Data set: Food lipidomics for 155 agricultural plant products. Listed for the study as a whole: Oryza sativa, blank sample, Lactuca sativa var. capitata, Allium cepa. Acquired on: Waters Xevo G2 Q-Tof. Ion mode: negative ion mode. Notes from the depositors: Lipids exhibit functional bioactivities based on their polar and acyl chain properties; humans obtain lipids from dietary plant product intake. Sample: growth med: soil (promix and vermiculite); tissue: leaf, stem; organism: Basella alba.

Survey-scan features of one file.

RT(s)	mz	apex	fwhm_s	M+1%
182	219.849	6.5e2	8	-
182	663.459	3.5e2	3	-
182	920.580	4.9e2	5	-
182	757.483	2.8e2	2	-
183	255.822	3.2e2	3	-
183	671.463	6.6e2	6	30
183	936.566	3.8e2	2	-
183	691.430	3.0e2	2	-
183	894.574	3.0e2	1	-
183	123.054	2.1e2	2	-
183	696.464	2.1e2	2	-
183	844.523	3.0e2	3	-
183	142.884	2.5e2	4	-
183	910.555	2.2e2	2	-
184	199.807	4.1e2	1	-
184	159.976	2.4e2	8	-
184	973.574	2.2e2	3	-
184	975.602	5.6e2	3	-
184	832.537	3.8e2	2	-
184	759.486	2.9e2	4	-
184	106.040	2.5e2	4	-
184	982.542	4.0e2	4	-
184	929.586	3.2e2	2	-
184	981.554	2.7e2	3	-
184	991.579	5.6e2	3	88
184	965.556	2.8e2	4	-
184	927.571	2.6e2	4	-
185	199.804	5.0e2	2	-
185	123.057	2.4e2	3	-
185	693.452	4.0e2	2	55
185	870.545	4.9e2	3	54
185	695.468	3.2e2	5	-
185	106.043	3.1e2	2	-
185	866.581	3.1e2	2	-
185	137.009	2.9e2	3	-
185	937.587	2.4e2	3	-
186	827.523	5.2e2	2	-
186	844.554	3.3e2	2	-
186	930.600	3.2e2	3	-
187	967.519	3.5e2	2	-
187	811.522	2.1e2	5	-
187	855.523	5.0e2	5	-
187	976.599	4.9e2	2	-
187	807.524	4.8e2	3	-
187	221.844	4.5e2	2	-
187	101.933	3.5e2	5	-
187	255.823	3.3e2	4	-
187	951.510	2.5e2	4	-
187	920.582	2.2e2	3	-
188	870.506	5.7e2	3	-
188	805.530	3.6e2	3	-
188	845.526	3.0e2	4	-
188	842.563	6.3e2	2	-
188	257.820	4.0e2	3	-
188	870.527	6.0e2	4	68
189	820.519	4.0e2	4	-
190	432.396	5.3e2	5	-
190	322.722	3.6e2	3	-
190	820.539	3.3e2	6	-
190	852.528	3.2e2	6	-
190	1001.628	3.2e2	3	-
190	107.025	2.9e2	3	-
190	808.526	2.7e2	3	-
190	874.564	2.1e2	4	-
190	852.512	4.9e2	3	-
190	789.517	4.0e2	6	36
190	822.528	3.2e2	5	-
190	159.974	2.7e2	3	-
190	968.485	2.2e2	4	-
191	136.052	3.0e2	3	-
191	671.473	4.7e2	2	-
191	257.823	2.1e2	3	-
191	195.815	6.2e2	8	-
192	670.450	3.6e2	9	-
192	947.591	3.5e2	5	-
192	255.818	2.7e2	3	-
192	843.551	2.4e2	4	-
192	195.812	7.7e2	10	-
192	144.882	2.6e2	6	-
192	142.882	2.5e2	5	-
192	843.616	2.3e2	3	-
194	905.472	2.8e2	3	-
195	932.526	2.2e2	4	-
195	854.490	5.8e2	4	-
195	693.448	3.4e2	11	-
195	320.715	2.9e2	8	-
195	874.569	2.3e2	2	-
196	199.809	4.1e2	7	-
196	906.621	2.6e2	8	-
196	948.614	7.0e2	7	-
196	970.536	3.1e2	5	-
196	598.383	2.9e2	4	-
197	948.632	5.4e2	5	-
197	855.542	4.1e2	7	-
197	734.255	3.8e2	4	-
197	121.042	3.1e2	8	-
197	943.528	2.6e2	6	-
198	846.518	3.2e2	4	-
198	148.053	2.3e2	7	-
199	840.558	6.8e2	3	-
